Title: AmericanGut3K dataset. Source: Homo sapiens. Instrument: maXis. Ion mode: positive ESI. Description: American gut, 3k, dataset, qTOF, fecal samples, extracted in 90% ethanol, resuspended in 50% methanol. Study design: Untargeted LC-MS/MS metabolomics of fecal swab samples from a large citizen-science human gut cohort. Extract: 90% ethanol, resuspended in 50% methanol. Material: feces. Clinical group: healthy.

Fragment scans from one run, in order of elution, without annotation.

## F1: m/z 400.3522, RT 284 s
-----
85.104;1.16,
117.011;1.68,
151.977;1.12,
166.081;1.59,
173.134;1.20,
195.026;1.12,
201.173;1.76,
206.977;1.50,
209.140;1.55,
228.912;1.42,
263.875;0.99,
269.836;0.99,
271.132;1.38,
272.154;0.99,
287.053;1.12,
313.907;1.81,
335.930;1.16,
347.001;1.29,
354.008;1.46,
355.207;0.99,
356.989;1.68,
365.419;1.16,
373.098;2.58,
380.142;1.16,
381.244;1.03,
398.189;1.38,
398.342;15.39,
400.357;100.00
-----

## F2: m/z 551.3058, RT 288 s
-----
95.087;3.35,
119.082;4.37,
121.104;2.79,
149.093;6.32,
175.146;6.70,
177.160;6.23,
179.144;2.98,
190.164;3.53,
217.153;3.63,
221.152;4.28,
228.210;3.16,
235.171;5.86,
261.154;5.77,
263.168;3.35,
267.209;4.19,
299.188;2.79,
317.213;7.54,
321.033;3.63,
408.335;3.26,
435.323;9.49,
453.335;12.46,
472.344;4.84,
486.279;2.88,
505.305;3.72,
515.214;3.26,
531.045;3.07,
544.675;3.91,
551.302;100.00
-----

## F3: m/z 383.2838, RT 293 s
-----
171.138;100.00,
172.141;12.94,
365.254;9.15
-----

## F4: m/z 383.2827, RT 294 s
-----
171.138;100.00,
172.141;12.24,
365.253;12.94
-----

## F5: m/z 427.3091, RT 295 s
-----
171.138;100.00,
172.141;11.19,
409.280;11.87
-----

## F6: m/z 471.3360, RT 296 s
-----
171.138;100.00,
172.141;12.94,
453.305;14.16,
454.309;4.38
-----

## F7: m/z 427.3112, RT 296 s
-----
171.138;100.00,
172.141;14.97,
409.281;13.68
-----

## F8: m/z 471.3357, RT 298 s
-----
171.138;100.00,
172.142;14.70,
453.307;14.83
-----

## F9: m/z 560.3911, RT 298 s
-----
89.060;4.83,
133.086;4.86,
171.138;100.00,
172.142;11.33,
541.358;24.60,
542.363;6.12,
558.385;50.24
-----

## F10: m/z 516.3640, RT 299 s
-----
133.085;4.66,
171.138;100.00,
172.142;10.92,
497.333;18.36,
498.336;4.98,
514.359;23.13
-----

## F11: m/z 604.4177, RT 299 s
-----
89.059;6.29,
133.086;7.33,
171.138;100.00,
172.141;11.53,
585.385;20.30,
586.388;5.47,
602.411;64.21,
604.417;4.88
-----

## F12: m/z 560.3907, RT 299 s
-----
89.060;6.28,
133.085;5.29,
171.138;100.00,
172.141;9.72,
541.358;17.96,
542.362;4.98,
558.385;35.50
-----

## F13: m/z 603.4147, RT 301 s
-----
89.059;5.92,
133.086;8.18,
171.138;100.00,
172.142;12.12,
585.383;12.36,
603.415;12.81
-----

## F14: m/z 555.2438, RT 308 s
-----
107.088;4.52,
119.084;5.55,
123.083;5.30,
133.091;5.81,
145.103;10.60,
146.103;6.07,
151.111;6.59,
155.095;5.04,
171.140;13.56,
173.133;17.44,
174.132;6.46,
213.159;8.92,
231.169;6.07,
291.188;5.17,
314.179;6.07,
336.120;6.72,
372.833;4.91,
375.180;7.88,
433.215;17.70,
435.196;11.24,
493.238;17.31,
494.242;11.24,
495.217;16.54,
496.247;5.43,
552.353;5.55,
553.264;100.00,
553.317;4.65,
555.243;72.07
-----

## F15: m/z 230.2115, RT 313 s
-----
90.053;6.00,
184.198;4.40,
202.219;46.19,
203.224;6.20,
212.200;28.59,
213.212;5.60,
230.209;100.00
-----

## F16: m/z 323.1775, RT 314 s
-----
87.044;57.14,
107.066;62.86,
121.043;80.00,
121.103;60.00,
136.119;97.14,
147.115;62.86,
157.101;94.29,
164.141;62.86,
171.121;71.43,
181.157;74.29,
205.127;60.00,
263.158;74.29,
264.165;60.00,
265.069;62.86,
277.129;62.86,
277.146;100.00,
278.147;88.57,
321.170;65.71,
321.240;77.14
-----

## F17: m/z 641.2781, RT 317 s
-----
89.062;4.84,
121.110;5.83,
135.115;4.84,
143.084;9.25,
157.104;8.53,
171.117;7.68,
197.135;4.69,
199.147;35.57,
200.091;4.98,
229.157;4.98,
258.194;7.26,
259.171;8.82,
322.089;4.98,
336.120;6.54,
341.164;5.98,
401.213;5.83,
459.233;14.65,
460.231;7.40,
519.254;13.23,
521.237;10.38,
522.241;4.98,
579.289;15.78,
581.253;34.57,
582.258;19.91,
638.283;5.26,
638.456;6.54,
639.303;62.74,
641.280;100.00
-----

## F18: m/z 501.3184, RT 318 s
-----
103.040;7.65,
121.103;12.84,
133.100;13.39,
135.077;10.93,
137.098;9.29,
167.102;9.01,
171.120;13.39,
175.146;13.39,
211.155;9.84,
223.139;7.92,
247.172;14.21,
340.198;9.01,
378.197;12.84,
379.194;10.66,
435.167;10.11,
438.308;8.20,
439.179;9.29,
439.240;11.20,
442.309;9.01,
449.997;8.20,
455.244;7.65,
455.289;7.65,
456.311;22.13,
482.301;10.66,
498.235;10.66,
498.335;8.47,
499.234;10.93,
501.311;100.00
-----

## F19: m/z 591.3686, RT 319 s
-----
98.097;6.20,
113.093;6.41,
119.084;5.75,
177.112;5.75,
185.102;9.29,
205.115;5.09,
227.148;5.53,
227.198;9.74,
231.211;5.31,
244.990;5.75,
245.100;5.31,
251.173;7.30,
254.216;5.09,
265.131;7.08,
269.121;5.09,
292.092;8.85,
332.228;5.09,
333.077;5.09,
333.204;7.30,
335.212;5.09,
397.225;5.53,
411.113;5.97,
412.344;5.09,
413.258;6.86,
545.369;9.29,
546.375;5.31,
589.354;26.76,
591.372;100.00
-----

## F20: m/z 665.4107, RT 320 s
-----
153.021;8.65,
205.129;11.94,
219.170;8.06,
231.100;8.36,
333.249;8.06,
335.160;8.06,
339.253;8.95,
339.291;19.40,
351.149;8.95,
355.125;10.75,
357.150;26.27,
361.217;8.95,
369.193;8.95,
405.154;8.06,
483.175;8.95,
545.261;8.65,
605.279;10.45,
605.433;11.34,
606.536;10.15,
621.984;11.94,
639.987;8.36,
641.763;8.95,
653.077;11.94,
661.426;11.94,
662.420;24.18,
663.338;8.95,
663.423;27.47,
665.404;100.00
-----

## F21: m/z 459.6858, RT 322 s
-----
149.102;13.15,
149.136;15.71,
177.130;7.71,
183.140;9.14,
204.081;13.43,
219.062;8.29,
219.127;7.71,
237.105;11.15,
269.139;9.72,
271.109;14.00,
278.078;22.00,
292.095;32.57,
294.693;8.29,
297.119;41.72,
299.136;10.86,
304.093;14.28,
319.081;12.29,
320.093;51.42,
321.099;48.29,
331.220;8.29,
336.125;100.00,
337.127;26.86,
338.130;11.71,
360.241;9.72,
410.081;11.15,
437.191;10.86,
449.198;8.86,
457.319;14.86
-----

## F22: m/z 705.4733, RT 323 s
-----
121.103;9.08,
133.101;8.05,
169.106;4.83,
173.081;9.66,
176.085;6.44,
177.159;6.15,
183.078;4.68,
195.140;5.71,
203.180;5.12,
207.140;5.71,
215.176;4.98,
220.088;4.98,
229.136;5.42,
235.185;6.59,
261.186;8.78,
293.817;5.27,
316.294;5.56,
341.197;5.12,
355.267;14.64,
357.131;4.98,
357.278;100.00,
358.284;22.40,
377.154;5.42,
421.279;5.27,
643.349;4.68,
668.745;4.83,
702.405;6.00,
703.409;7.76
-----

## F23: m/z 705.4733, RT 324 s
-----
95.085;5.04,
135.117;6.50,
155.066;6.37,
164.155;4.51,
173.084;5.30,
174.134;4.51,
201.162;5.30,
213.160;7.82,
221.150;7.96,
232.130;5.17,
247.172;9.15,
253.188;4.64,
336.127;5.83,
337.255;16.05,
339.264;9.15,
355.266;36.47,
356.264;4.38,
357.278;100.00,
358.281;17.11,
359.281;5.04,
373.270;33.81,
374.273;19.10,
375.288;4.91,
415.278;5.83,
448.250;4.78,
456.770;4.51,
582.312;4.38,
608.489;5.83
-----

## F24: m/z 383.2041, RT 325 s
-----
97.027;5.29,
107.085;5.05,
125.096;4.81,
127.039;4.57,
153.054;6.73,
155.073;6.25,
163.054;5.53,
173.022;4.81,
183.137;6.97,
185.022;11.30,
185.118;5.05,
199.165;7.45,
200.169;6.73,
207.084;5.29,
261.165;6.73,
323.167;3.85,
359.231;5.77,
365.245;6.01,
381.213;6.25,
381.241;9.38,
383.204;100.00
-----

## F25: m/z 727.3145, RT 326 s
-----
159.111;7.31,
163.112;8.61,
183.118;9.55,
203.146;6.56,
225.168;18.35,
247.174;8.99,
323.259;12.73,
334.248;6.93,
339.253;7.87,
357.141;7.12,
363.211;8.24,
367.190;7.12,
413.268;47.00,
414.269;23.60,
415.278;9.92,
485.252;7.31,
487.221;6.93,
569.310;7.12,
607.277;20.23,
609.277;7.87,
665.308;15.17,
667.291;28.27,
693.464;9.17,
723.327;8.05,
723.374;8.61,
725.337;31.47,
725.467;8.24,
727.320;100.00
-----

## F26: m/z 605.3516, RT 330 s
-----
81.036;8.48,
87.043;5.51,
121.064;5.28,
121.096;7.11,
131.048;5.51,
144.078;6.42,
149.082;7.57,
157.061;5.28,
163.002;5.96,
203.182;5.28,
217.103;5.28,
227.202;5.51,
240.988;5.73,
265.256;6.65,
285.181;7.11,
310.927;5.28,
329.243;7.11,
443.276;6.88,
469.295;8.95,
481.312;7.57,
483.335;5.51,
538.209;5.28,
567.264;6.42,
568.058;6.42,
569.419;9.41,
602.379;6.88,
602.834;5.51,
605.355;100.00
-----

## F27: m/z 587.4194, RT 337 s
-----
89.059;4.35,
133.085;4.38,
199.169;100.00,
200.173;13.06,
569.391;14.27,
570.392;5.28,
587.419;12.29
-----

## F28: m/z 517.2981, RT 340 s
-----
87.042;1.42,
89.057;1.53,
104.111;1.88,
124.999;2.80,
161.085;1.42,
163.146;1.47,
177.108;2.54,
184.072;12.31,
184.102;1.98,
185.126;1.47,
199.170;4.58,
200.878;1.58,
227.208;1.68,
259.082;1.53,
275.193;1.83,
277.263;1.63,
288.096;2.34,
305.955;1.78,
323.229;1.58,
363.154;5.04,
429.168;2.14,
459.292;5.75,
461.297;1.83,
472.178;2.44,
487.140;1.63,
514.297;1.58,
515.356;5.75,
517.299;100.00
-----

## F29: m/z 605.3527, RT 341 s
-----
86.098;3.74,
109.103;3.52,
133.063;6.13,
135.047;3.63,
139.073;3.63,
147.040;3.29,
159.113;3.97,
163.152;3.41,
166.147;3.29,
173.130;3.41,
179.043;4.43,
190.087;3.29,
221.140;3.63,
245.129;3.41,
265.139;3.63,
275.114;3.41,
305.238;3.41,
311.060;4.31,
340.269;4.09,
358.269;4.31,
399.095;3.41,
547.345;4.54,
559.054;4.88,
578.231;3.86,
601.395;4.31,
602.893;3.74,
603.414;5.68,
605.352;100.00
-----

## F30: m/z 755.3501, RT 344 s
-----
89.058;10.61,
136.118;7.22,
159.119;12.32,
169.103;9.55,
221.151;8.07,
241.185;11.04,
371.162;7.64,
377.295;7.01,
395.224;9.55,
424.222;7.01,
487.330;7.86,
499.840;9.34,
515.259;11.25,
526.302;7.86,
633.328;10.83,
663.469;7.86,
667.044;9.34,
691.325;8.92,
693.339;15.08,
695.326;25.27,
731.324;7.86,
751.358;22.92,
751.460;7.22,
752.382;13.16,
752.433;10.40,
752.465;13.81,
753.367;34.40,
755.344;100.00
-----

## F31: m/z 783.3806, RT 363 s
-----
145.106;10.08,
171.138;23.34,
185.119;10.88,
211.155;14.59,
229.138;23.61,
275.698;11.41,
302.195;9.81,
309.218;12.73,
351.235;10.61,
423.254;14.06,
481.284;12.20,
541.320;15.38,
591.313;11.94,
661.362;14.32,
662.357;11.94,
663.320;14.06,
663.362;19.90,
723.353;28.39,
724.335;16.98,
725.383;11.41,
744.502;10.08,
759.370;14.32,
779.404;15.65,
779.519;15.38,
780.403;20.42,
780.493;11.67,
781.401;100.00,
783.385;88.33
-----

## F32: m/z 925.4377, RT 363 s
-----
155.068;31.54,
175.093;11.90,
199.097;10.42,
211.136;10.71,
237.040;10.12,
278.203;9.82,
365.247;12.79,
545.365;11.90,
565.330;11.31,
627.320;14.59,
685.357;18.46,
688.330;11.90,
789.961;10.71,
799.483;10.42,
805.415;14.88,
825.531;11.01,
825.565;16.97,
826.574;11.31,
865.424;15.17,
867.394;17.55,
921.502;15.48,
922.006;31.84,
922.432;11.01,
922.505;10.42,
923.001;19.64,
923.421;11.61,
923.603;11.31,
925.430;100.00
-----

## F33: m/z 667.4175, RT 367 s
-----
89.061;68.16,
117.093;30.49,
121.063;45.29,
133.085;100.00,
134.087;21.97,
144.079;22.88,
166.095;31.84,
167.107;23.32,
177.111;28.71,
188.103;33.64,
210.107;36.77,
219.121;20.63,
221.137;34.08,
247.205;25.12,
249.199;19.29,
265.160;32.28,
291.230;58.30,
375.201;23.32,
403.268;18.84,
427.241;21.08,
495.253;18.38,
583.323;20.63,
609.329;24.66,
645.922;23.77,
662.062;20.63,
664.431;30.05,
665.423;40.80,
667.413;87.01
-----

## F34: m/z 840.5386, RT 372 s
-----
227.200;3.31,
228.204;1.93,
639.357;2.44,
836.587;2.06,
837.503;4.03,
838.008;3.95,
838.509;2.14,
839.012;1.21,
840.538;100.00
-----

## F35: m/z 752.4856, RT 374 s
-----
227.201;1.64,
228.202;1.35,
551.305;3.03,
752.486;100.00
-----

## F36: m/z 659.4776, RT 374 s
-----
89.060;5.29,
133.086;8.09,
227.201;100.00,
228.204;16.52,
641.447;8.66,
659.477;15.44
-----

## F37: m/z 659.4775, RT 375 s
-----
89.060;5.11,
133.086;6.22,
227.201;100.00,
228.204;15.30,
641.447;9.78,
659.477;15.08
-----

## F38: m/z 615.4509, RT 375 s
-----
89.060;4.89,
133.086;5.45,
227.201;100.00,
228.204;15.10,
597.422;11.32,
615.451;12.19
-----

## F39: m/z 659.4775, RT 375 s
-----
89.060;5.03,
133.086;5.22,
227.201;100.00,
228.204;15.98,
641.448;9.69,
659.479;13.59
-----

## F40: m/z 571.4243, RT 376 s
-----
133.086;4.23,
227.201;100.00,
228.204;15.10,
553.395;12.04,
571.424;6.73
-----

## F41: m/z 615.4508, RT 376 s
-----
89.060;4.71,
133.086;4.79,
227.201;100.00,
228.204;16.25,
597.421;15.83,
598.424;5.84,
615.451;17.53
-----

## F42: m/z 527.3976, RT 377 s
-----
227.201;100.00,
228.204;15.44,
509.368;16.52,
510.371;4.95,
527.399;5.02
-----

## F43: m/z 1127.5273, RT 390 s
-----
91.950;5.40,
129.070;4.72,
155.070;7.97,
173.082;10.80,
208.123;5.40,
289.200;8.91,
323.206;4.86,
469.291;5.53,
541.337;7.02,
647.352;5.13,
705.384;11.74,
708.375;6.61,
765.418;5.67,
768.391;6.07,
769.408;4.59,
827.427;7.02,
885.456;4.72,
887.422;4.59,
947.478;12.01,
948.500;6.75,
1007.486;15.25,
1009.514;8.77,
1033.021;4.59,
1067.493;7.29,
1068.504;17.14,
1123.565;5.67,
1125.557;34.01,
1127.526;100.00
-----

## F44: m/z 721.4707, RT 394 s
-----
133.087;10.46,
145.100;10.76,
149.132;6.82,
177.116;8.33,
177.164;8.79,
187.151;6.67,
199.146;7.42,
283.235;11.36,
301.256;6.97,
303.227;9.39,
344.259;7.28,
425.262;18.48,
483.310;8.33,
485.291;8.79,
507.280;7.12,
523.329;6.67,
545.314;14.25,
603.349;14.55,
604.367;7.28,
605.331;29.54,
643.372;12.12,
663.369;15.91,
665.354;23.18,
717.486;11.06,
718.465;24.24,
719.491;36.21,
719.946;18.03,
721.468;100.00
-----

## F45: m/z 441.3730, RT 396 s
-----
91.129;22.90,
95.078;18.99,
107.081;23.46,
119.087;29.61,
149.131;33.52,
150.138;19.56,
156.093;26.25,
159.116;30.18,
161.132;38.55,
163.149;52.49,
172.123;18.43,
175.148;52.49,
196.085;17.87,
201.167;17.87,
203.181;26.81,
205.151;17.87,
205.191;17.87,
207.174;18.43,
215.188;21.79,
217.199;28.49,
221.185;40.77,
229.189;26.81,
267.119;18.43,
269.223;28.49,
271.236;21.79,
423.351;29.61,
439.259;54.74,
441.377;100.00
-----

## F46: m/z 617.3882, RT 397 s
-----
212.917;15.86,
243.942;31.47,
244.925;19.32,
245.938;46.04,
246.920;43.85,
247.937;29.88,
267.940;16.32,
269.936;18.93,
274.933;17.19,
285.954;25.00,
287.947;21.29,
289.944;21.22,
290.927;19.24,
309.952;19.01,
321.240;31.86,
329.958;16.80,
331.954;42.43,
351.961;18.05,
373.964;17.50,
393.972;45.51,
413.976;29.74,
415.973;17.03,
455.986;22.63,
475.998;32.42,
477.989;33.52,
540.005;94.14,
558.015;51.56,
617.387;100.00
-----

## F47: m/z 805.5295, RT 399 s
-----
87.043;1.94,
117.067;1.37,
125.073;1.05,
133.088;1.62,
177.111;1.45,
201.165;1.17,
225.166;1.34,
239.192;1.08,
307.262;1.14,
309.266;3.90,
325.275;1.79,
367.316;1.51,
369.278;1.74,
429.289;1.74,
503.312;1.68,
507.287;2.65,
549.337;1.08,
569.343;1.57,
717.519;1.22,
729.398;1.74,
730.421;1.34,
749.407;1.97,
751.390;1.25,
801.577;4.47,
802.572;3.53,
803.500;1.74,
803.568;1.22,
805.530;100.00
-----

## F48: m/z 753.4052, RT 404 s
-----
99.080;8.02,
133.089;4.73,
135.119;4.27,
157.124;5.94,
163.146;2.42,
171.140;3.17,
187.152;2.42,
273.206;3.17,
377.221;2.66,
453.303;7.04,
512.338;4.90,
513.319;8.08,
571.359;3.35,
573.336;3.46,
631.415;2.77,
633.361;10.68,
691.385;8.77,
693.385;16.85,
694.376;3.87,
695.395;3.17,
722.445;3.63,
745.415;2.71,
749.480;3.29,
749.898;3.46,
750.469;4.90,
751.420;21.75,
751.519;18.98,
753.403;100.00
-----

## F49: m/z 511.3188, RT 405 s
-----
89.059;8.38,
133.085;10.12,
177.114;5.71,
210.119;3.14,
211.206;3.09,
227.199;5.73,
255.233;68.12,
256.235;11.57,
257.236;3.36,
508.293;3.25,
508.844;4.57,
511.317;100.00
-----

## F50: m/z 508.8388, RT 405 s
-----
85.101;4.02,
89.060;9.40,
133.084;13.72,
177.112;6.15,
211.209;6.84,
227.199;10.60,
255.232;100.00,
256.234;14.49,
447.276;5.00,
500.331;6.84,
507.290;9.31
-----

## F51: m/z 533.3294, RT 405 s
-----
89.059;6.76,
95.085;2.19,
133.084;5.29,
166.089;2.19,
227.197;3.18,
255.232;49.12,
256.236;14.72,
283.260;2.43,
325.281;2.78,
472.268;2.55,
522.335;3.94,
522.839;3.22,
530.841;2.98,
531.383;30.22,
533.332;100.00
-----
